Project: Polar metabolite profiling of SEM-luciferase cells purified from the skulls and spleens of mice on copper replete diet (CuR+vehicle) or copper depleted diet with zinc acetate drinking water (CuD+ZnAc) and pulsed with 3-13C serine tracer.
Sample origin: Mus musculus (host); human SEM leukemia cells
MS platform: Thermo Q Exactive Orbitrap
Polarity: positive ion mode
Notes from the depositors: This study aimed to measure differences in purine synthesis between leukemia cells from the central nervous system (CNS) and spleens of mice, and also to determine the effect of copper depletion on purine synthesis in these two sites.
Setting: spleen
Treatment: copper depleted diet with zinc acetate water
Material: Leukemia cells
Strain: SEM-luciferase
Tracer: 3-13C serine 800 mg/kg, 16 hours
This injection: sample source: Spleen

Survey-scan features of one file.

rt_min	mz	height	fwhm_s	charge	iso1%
0.09	124.086	2.1e6	7	-	-
0.17	71.938	8.4e5	11	-	-
0.37	71.938	9.8e5	23	-	-
0.70	71.939	1.3e6	22	-	-
0.78	85.076	9.2e5	6	-	-
0.80	74.096	1.8e7	15	-	-
0.97	71.939	1.2e6	7	-	-
0.99	71.938	1.0e6	29	-	-
1.03	128.953	3.4e6	94	-	-
1.03	98.071	1.1e6	5	-	-
1.19	74.096	1.7e7	22	-	-
1.19	124.086	5.7e6	7	-	-
1.28	144.927	9.2e5	90	-	-
1.38	74.096	1.3e7	9	-	-
1.42	71.939	1.0e6	8	-	-
1.48	98.071	1.3e6	7	-	-
1.48	71.938	8.5e5	15	-	-
1.48	87.091	6.1e5	11	-	-
1.50	85.076	1.2e6	6	-	-
1.67	904.563	1.8e6	16	1	56
1.67	812.513	9.9e5	13	1	46
1.67	790.530	6.4e5	12	1	45
1.69	788.514	9.7e5	16	1	51
1.69	627.501	6.9e5	12	1	39
1.77	124.086	9.6e6	5	-	-
1.77	760.553	6.9e6	22	1	47
1.77	758.537	6.0e6	22	1	48
1.77	786.569	4.9e6	22	1	54
1.77	784.553	4.7e6	17	1	48
1.77	810.569	3.4e6	23	1	49
1.77	808.553	2.5e6	17	1	46
1.77	768.521	2.0e6	25	1	55
1.77	752.527	1.6e6	24	1	51
1.77	770.573	1.4e6	16	1	47
1.77	794.574	1.3e6	21	1	46
1.77	766.505	1.2e6	27	1	46
1.77	462.940	1.1e6	20	-	-
1.77	85.076	1.1e6	5	-	-
1.77	98.071	1.0e6	6	-	-
1.77	744.520	9.0e5	27	1	48
1.77	756.522	8.1e5	23	1	48
1.77	750.511	8.0e5	25	1	46
1.77	796.589	7.9e5	16	1	49
1.77	740.489	7.6e5	25	1	55
1.77	772.588	7.5e5	15	1	44
1.77	834.569	7.0e5	15	1	41
1.77	742.505	6.7e5	23	1	50
1.79	782.538	4.8e6	23	1	55
1.79	870.967	3.1e6	20	1	39
1.79	746.572	1.8e6	21	1	50
1.79	768.558	1.8e6	15	1	54
1.79	744.557	1.8e6	21	1	51
1.79	806.538	1.4e6	22	1	59
1.79	892.950	1.3e6	22	-	-
1.79	724.495	1.2e6	25	1	45
1.79	734.536	1.1e6	25	1	61
1.79	813.652	7.8e5	24	-	-
1.81	442.012	1.0e7	18	1	18
1.81	356.226	6.5e6	10	1	19
1.81	446.967	6.1e6	20	1	19
1.81	470.039	4.3e6	6	1	22
1.81	473.980	4.0e6	23	1	17
1.81	239.123	1.9e6	24	1	14
1.81	340.232	1.3e6	14	-	-
1.81	498.070	1.3e6	6	-	-
1.81	484.355	1.1e6	21	1	28
1.81	732.520	1.1e6	23	1	54
1.81	369.219	1.1e6	10	1	18
1.81	502.011	1.1e6	23	1	26
1.81	406.978	8.1e5	15	-	-
1.81	299.150	7.9e5	12	-	-
1.81	720.557	7.6e5	23	1	54
1.81	472.311	7.0e5	25	1	28
1.81	463.338	6.7e5	22	-	-
1.81	866.012	6.4e5	17	-	-
1.81	572.403	5.9e5	20	-	-
1.83	393.266	1.7e7	21	1	22
1.83	421.295	1.2e7	20	1	24
1.83	449.323	9.4e6	20	1	27
1.83	376.240	8.6e6	21	1	21
1.83	311.173	7.4e6	9	1	16
1.83	434.287	3.5e6	21	1	25
1.83	112.086	3.0e6	5	-	-
1.83	703.541	1.7e6	22	1	53
1.83	477.351	1.3e6	21	1	32
1.83	137.082	1.1e6	7	-	-
1.83	122.071	1.1e6	7	-	-
1.83	440.333	1.1e6	22	1	31
1.83	151.097	1.0e6	7	-	-
1.83	396.310	1.0e6	21	1	23
1.83	457.278	1.0e6	102	1	27
1.83	528.377	8.6e5	17	1	26
1.83	136.086	7.5e5	8	-	-
1.83	380.172	7.2e5	10	-	-
1.83	505.381	7.2e5	21	1	37
1.83	352.144	7.1e5	10	-	-
1.83	165.113	7.0e5	5	-	-
1.83	312.314	6.7e5	22	-	-
1.83	380.318	6.2e5	28	-	-
1.83	453.343	5.8e5	23	1	47
1.83	333.153	5.7e5	12	-	-
1.83	424.341	5.5e5	22	-	-
1.87	352.289	8.2e5	23	-	-
1.89	484.919	6.1e5	33	-	-
1.90	468.946	4.6e6	33	1	18
1.90	308.268	8.0e5	23	-	-
1.90	501.085	5.5e5	14	-	-
1.92	74.096	1.0e7	17	-	-
1.92	309.215	8.3e5	22	-	-
1.92	478.935	6.8e5	22	-	-
1.94	444.006	7.4e5	20	-	-
1.94	549.943	5.9e5	16	-	-
2.00	355.998	6.8e5	14	-	-
2.02	289.239	3.8e6	20	-	-
2.02	358.185	3.3e6	24	1	23
2.02	264.071	2.8e6	17	1	16
2.02	360.164	2.3e6	22	1	23
2.02	460.243	7.3e5	24	1	27
2.04	459.042	3.9e6	13	1	22
2.04	302.232	2.2e6	20	1	15
2.04	564.325	7.4e5	18	-	-
2.04	321.228	7.1e5	24	-	-
2.04	410.352	6.9e5	138	-	-
2.06	226.177	1.4e7	20	1	14
2.06	244.185	9.6e6	18	1	14
2.06	149.059	3.5e6	24	1	10
2.06	198.184	1.1e6	25	-	-
2.06	315.111	9.2e5	21	-	-
2.06	366.281	7.7e5	29	-	-
2.06	291.243	7.6e5	24	-	-
2.06	118.065	6.0e5	44	-	-
2.06	180.174	5.5e5	18	-	-
2.08	74.096	9.6e6	20	-	-
2.08	266.165	1.5e6	17	-	-
2.08	163.075	1.0e6	22	-	-
2.08	209.152	9.0e5	24	-	-
2.08	332.135	8.4e5	21	-	-
2.08	496.310	8.0e5	21	1	37
2.08	336.297	7.3e5	28	-	-
2.08	290.242	6.4e5	18	-	-
2.08	522.322	5.9e5	23	-	-
2.10	208.168	5.6e5	25	-	-
2.12	275.223	6.3e5	15	-	-
2.14	445.027	8.3e5	9	-	-
2.15	212.163	2.3e6	15	1	12
2.15	251.179	2.2e6	17	1	12
2.15	230.170	1.5e6	14	1	12
2.15	476.277	9.8e5	18	1	25
2.15	520.299	8.3e5	18	1	23
2.15	372.292	8.0e5	18	-	-
2.15	87.091	6.7e5	7	-	-
2.15	192.138	6.2e5	17	-	-
2.17	163.132	9.9e5	14	-	-
2.17	237.165	7.2e5	13	-	-
2.17	344.263	5.7e5	17	-	-
2.19	222.028	2.1e6	9	1	11
2.19	344.212	1.9e6	12	1	17
2.19	238.095	1.7e6	16	1	15
2.19	388.235	1.6e6	12	1	14
2.19	343.279	1.5e6	15	1	19
2.19	432.255	1.3e6	17	1	16
2.19	198.148	1.2e6	13	-	-
2.19	214.178	1.2e6	37	-	-
2.19	85.076	9.5e5	7	-	-
2.19	216.193	8.3e5	16	-	-
2.19	216.156	6.9e5	9	-	-
2.21	470.040	3.5e6	5	1	22
2.21	300.190	1.6e6	15	-	-
2.21	193.143	8.2e5	15	-	-
2.23	288.207	1.1e6	16	-	-
2.23	283.166	9.6e5	16	-	-
2.27	73.076	5.2e6	5	-	-
2.27	112.086	4.1e6	5	-	-
2.27	98.071	1.6e6	5	-	-
2.27	140.081	1.4e6	5	-	-
2.27	97.076	1.4e6	5	-	-
2.27	137.082	1.2e6	5	-	-
2.27	101.071	1.2e6	12	-	-
2.27	431.011	1.1e6	15	1	24
2.27	151.097	1.1e6	5	-	-
2.27	154.097	1.0e6	5	-	-
2.27	136.086	8.1e5	5	-	-
2.27	284.197	7.9e5	17	-	-
2.27	165.113	7.2e5	6	-	-
2.27	163.097	7.2e5	5	-	-
2.27	115.086	5.5e5	5	-	-
2.29	239.144	4.4e6	17	1	10
2.31	124.086	1.3e7	5	1	6
2.31	256.169	1.0e6	16	-	-
2.35	208.014	6.9e5	13	-	-
2.37	192.159	1.0e7	15	1	10
2.37	156.080	5.9e5	13	-	-
2.39	195.122	9.0e6	16	1	9
2.39	74.096	7.4e6	5	-	-
2.39	240.176	1.5e6	16	-	-
2.39	212.147	5.6e5	15	-	-
2.39	174.148	5.5e5	14	-	-
2.42	114.091	2.8e6	15	1	7
2.46	85.076	1.2e6	3	-	-
2.46	87.091	5.6e5	7	-	-
2.48	112.086	4.7e6	5	-	-
2.48	137.082	2.4e6	9	-	-
2.48	122.071	2.3e6	5	-	-
2.48	416.998	1.7e6	20	1	20
2.48	140.081	1.6e6	6	-	-
2.48	136.086	1.3e6	7	-	-
2.48	260.178	1.2e6	20	1	15
2.48	165.113	9.5e5	5	-	-
2.48	166.097	8.4e5	9	-	-
2.48	125.070	7.9e5	5	-	-
2.48	177.112	7.6e5	5	-	-
2.48	126.102	7.2e5	8	-	-
2.48	125.082	7.0e5	5	-	-
2.48	207.122	6.7e5	8	-	-
2.48	110.071	6.2e5	7	-	-
2.48	190.108	6.1e5	5	-	-
2.50	170.117	6.8e5	30	-	-
2.56	151.096	4.2e6	13	1	6
2.56	268.953	4.0e6	31	1	8
2.56	138.091	1.9e6	13	1	9
2.56	168.122	1.2e6	12	-	-
2.56	196.154	6.7e5	10	-	-
2.56	475.045	5.6e5	18	-	-
2.58	74.096	7.2e6	15	-	-
2.64	124.086	4.8e6	6	-	-
2.73	112.086	2.0e6	5	-	-
2.73	137.082	9.2e5	7	-	-
2.73	122.071	8.6e5	5	-	-
2.73	221.107	8.0e5	21	-	-
2.73	154.097	6.4e5	8	-	-
2.75	124.086	6.0e6	6	-	-
2.75	442.012	1.5e6	14	1	20
2.75	85.076	1.5e6	5	-	-
2.75	98.071	1.3e6	5	-	-
2.77	74.096	5.4e6	34	-	-
2.79	472.886	2.0e6	15	1	17
2.81	473.980	6.6e6	23	1	19
2.81	482.876	2.8e6	23	1	18
2.81	479.916	1.9e6	28	-	-
2.81	311.173	1.1e6	13	1	23
2.81	434.287	1.0e6	13	-	-
2.81	910.822	7.6e5	13	1	39
2.83	466.878	6.8e6	20	1	19
2.83	171.112	1.1e6	58	-	-
2.83	900.831	1.1e6	10	1	36
2.83	123.055	9.6e5	11	-	-
2.85	73.076	1.8e6	5	-	-
2.85	905.866	6.9e5	14	1	44
2.87	873.893	5.7e6	15	1	42
2.87	878.849	5.1e6	13	1	37
2.87	85.076	1.2e6	5	-	-
2.87	98.071	8.5e5	6	-	-
2.87	264.071	5.6e5	14	-	-
2.87	486.975	5.6e5	22	-	-
2.89	450.907	3.4e7	18	-	-
2.89	452.902	4.4e6	18	-	-
2.89	468.874	1.5e6	20	1	17
2.89	440.918	1.4e6	28	-	-
2.90	868.859	1.1e6	15	1	39
2.94	202.179	1.2e6	18	-	-
2.94	411.922	5.5e5	32	-	-
2.96	445.952	2.1e8	40	1	17
2.96	477.921	1.2e7	28	1	18
2.96	118.086	5.6e6	11	-	-
2.96	451.910	5.3e6	20	-	-
2.96	846.876	4.1e6	15	1	34
2.96	232.150	2.0e6	15	-	-
2.96	449.943	1.1e6	38	-	-
2.96	453.906	6.8e5	18	-	-
2.96	121.039	6.7e5	20	-	-
3.00	836.885	1.4e6	11	1	36
3.02	124.086	3.4e6	7	-	-
3.02	112.086	2.2e6	5	-	-
3.02	225.066	2.0e6	6	-	-
3.02	140.081	8.4e5	5	-	-
3.02	136.086	7.1e5	6	-	-
3.04	814.902	1.2e7	49	1	35
3.04	817.902	8.7e5	51	1	39
3.06	448.950	4.1e6	41	-	-
3.06	410.918	3.3e6	40	-	-
3.06	841.920	2.2e6	32	1	35
3.06	185.091	1.9e6	16	1	9
3.06	445.993	5.7e5	38	-	-
3.08	445.984	1.3e6	41	-	-
3.08	445.926	1.1e6	36	-	-
3.08	844.407	8.9e5	44	1	70
3.08	491.954	7.1e5	112	1	32
3.10	647.424	2.8e7	59	1	46
3.10	71.939	8.5e5	59	-	-
3.10	71.938	6.5e5	55	-	-
3.11	112.086	1.6e6	6	-	-
3.11	97.076	1.2e6	6	-	-
3.11	101.070	1.1e6	15	-	-
3.11	140.081	8.3e5	7	-	-
3.13	418.938	8.7e6	66	1	16
3.13	73.076	3.0e6	7	-	-
3.13	255.037	1.5e6	6	-	-
3.13	225.066	1.1e6	8	-	-
3.13	137.082	8.0e5	8	-	-
3.13	241.059	7.1e5	11	-	-
3.13	154.097	5.6e5	7	-	-
3.15	816.900	3.1e6	48	-	-
3.15	434.909	1.3e6	63	-	-
3.19	118.086	3.5e6	14	-	-
3.19	843.917	7.1e5	30	-	-
3.29	131.033	5.5e5	13	-	-
3.34	255.037	2.5e6	7	-	-
3.34	112.086	6.6e5	5	-	-
3.44	218.135	1.4e6	18	-	-
3.46	73.076	1.2e6	14	-	-
3.46	220.115	7.7e5	60	-	-
3.54	118.086	3.8e6	21	-	-
3.54	83.060	2.0e6	197	-	-
3.54	180.086	1.9e6	25	1	8
3.54	113.107	1.5e6	54	1	9
3.54	150.112	1.1e6	23	-	-
3.54	98.071	7.1e5	6	-	-
3.56	255.037	1.5e6	5	-	-
3.71	73.076	8.9e5	7	-	-
3.75	114.066	2.4e6	7	-	-
3.82	176.113	2.3e7	26	-	-
3.82	129.104	1.0e7	26	-	-
3.82	117.084	5.9e6	12	-	-
3.82	124.086	3.8e6	5	-	-
3.82	166.085	2.7e6	28	1	10
3.82	114.066	2.6e6	8	1	7
3.82	172.106	1.9e6	26	-	-
3.82	128.101	9.4e5	25	-	-
3.82	111.081	5.5e5	24	-	-
3.84	413.983	1.4e8	87	1	16
3.84	809.946	2.7e7	85	1	34
3.84	175.109	2.0e6	26	-	-
3.84	378.949	1.9e6	82	-	-
3.84	120.080	1.8e6	26	1	9
3.84	89.997	8.9e5	63	-	-
3.84	89.995	7.4e5	63	-	-
3.84	334.099	6.1e5	22	1	15
3.86	289.046	2.2e7	22	1	12
3.86	338.327	8.2e6	82	1	25
3.86	102.127	2.1e6	23	-	-
3.86	144.981	1.8e6	54	-	-
3.86	126.100	1.3e6	25	-	-
3.92	255.037	3.1e6	6	-	-
3.92	73.076	9.6e5	7	-	-
3.92	112.086	7.6e5	8	-	-
3.92	791.935	5.7e5	8	-	-
3.98	118.086	2.6e6	10	-	-
4.05	124.086	3.9e6	5	-	-
4.15	118.086	2.5e6	3	-	-
4.15	144.981	1.7e6	22	-	-
4.19	118.086	2.4e6	16	-	-
4.19	120.065	1.9e6	23	1	5
4.27	129.104	1.9e6	18	-	-
4.34	204.121	8.1e6	30	1	10
4.42	414.006	7.2e5	79	-	-
4.44	416.981	1.9e6	85	1	14
4.44	202.070	9.9e5	21	1	13
4.44	413.954	8.7e5	89	-	-
4.44	89.997	8.4e5	13	-	-
4.48	144.981	2.4e6	9	-	-
4.57	255.037	3.0e6	5	1	11
4.57	146.980	1.0e6	127	-	-
4.57	345.071	7.7e5	12	1	25
4.57	112.086	6.8e5	12	-	-
4.57	791.935	6.1e5	6	-	-
4.57	398.955	6.0e5	13	-	-
4.57	101.071	5.8e5	10	-	-
4.59	337.017	1.4e6	21	-	-
4.61	124.086	1.8e6	6	-	-
4.67	139.119	2.5e7	21	-	-
4.67	92.110	4.1e6	18	-	-
4.67	132.101	2.3e6	37	1	7
4.67	138.115	1.1e6	37	-	-
4.67	86.096	6.4e5	35	-	-
4.69	450.907	1.2e6	45	1	16
4.69	817.902	7.8e5	42	-	-
4.71	263.068	3.7e6	24	1	12
4.74	118.086	4.6e7	20	1	6
4.74	245.059	1.8e6	24	1	12
4.74	237.191	5.7e5	83	-	-
4.76	74.096	3.5e6	108	-	-
4.76	112.086	8.1e5	5	-	-
4.76	73.076	6.3e5	5	-	-
4.76	222.094	6.0e5	8	-	-
4.90	88.075	2.0e6	17	-	-
4.90	216.131	1.4e6	23	-	-
4.94	188.070	9.5e5	22	1	12
4.94	205.095	7.0e5	22	1	14
4.96	199.107	1.5e6	23	-	-
4.96	158.067	1.0e6	18	-	-
5.01	138.048	6.2e6	22	-	-
5.01	150.058	2.1e6	23	-	-
5.03	156.071	2.0e7	22	-	-
5.03	155.068	8.7e5	22	-	-
5.03	109.063	7.6e5	22	-	-
5.15	73.076	1.1e6	6	-	-
5.36	131.162	1.7e6	32	-	-
5.38	130.158	2.1e7	34	1	0
5.42	102.055	1.3e6	42	1	6
5.46	192.049	2.0e6	21	1	7
